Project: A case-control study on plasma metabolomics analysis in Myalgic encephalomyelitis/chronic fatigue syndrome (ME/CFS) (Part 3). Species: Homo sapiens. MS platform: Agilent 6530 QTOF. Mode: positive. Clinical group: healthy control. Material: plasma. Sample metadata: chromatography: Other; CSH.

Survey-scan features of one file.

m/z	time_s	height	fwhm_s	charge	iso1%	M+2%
313.288	705	4.8e3	6	-	-	-
257.227	705	4.0e3	5	-	-	-
271.237	705	2.5e3	3	-	-	-
233.224	705	2.8e3	5	-	-	-
244.212	705	2.6e3	3	-	-	-
753.719	706	6.7e3	10	1	43	-
150.026	706	6.0e3	8	-	-	-
281.163	706	5.7e3	2	-	-	-
285.257	706	2.8e3	3	-	-	-
904.531	706	2.5e3	4	-	-	-
159.028	706	2.4e3	10	-	-	-
663.453	706	6.3e3	9	-	-	-
381.286	706	5.1e3	20	-	-	-
238.210	706	4.7e3	22	-	-	-
388.263	706	2.2e3	5	-	-	-
368.270	707	6.4e3	10	-	-	-
283.262	707	3.1e3	8	-	-	-
338.233	707	2.8e3	6	-	-	-
353.251	707	2.8e3	11	-	-	-
494.406	707	2.5e3	6	-	-	-
946.879	707	2.3e3	10	1	57	-
768.740	708	3.7e3	7	-	-	-
824.773	708	2.7e3	13	-	-	-
165.113	708	2.6e3	12	-	-	-
323.195	708	2.5e3	31	-	-	-
1431.363	708	2.4e3	4	1	131	-
908.861	708	7.9e3	6	1	59	31
302.146	708	4.2e3	25	-	-	-
300.148	708	4.1e3	7	-	-	-
978.940	708	3.5e3	6	-	-	-
797.775	708	2.2e3	11	-	-	-
178.117	709	2.7e3	6	-	-	-
126.109	709	2.3e3	11	-	-	-
796.781	710	7.9e3	14	1	37	-
520.884	710	2.7e3	7	-	-	-
200.079	710	2.2e3	6	-	-	-
937.889	710	2.1e3	8	-	-	-
187.059	710	6.6e3	8	-	-	-
236.166	710	3.9e3	12	-	-	-
338.089	710	2.8e3	6	-	-	-
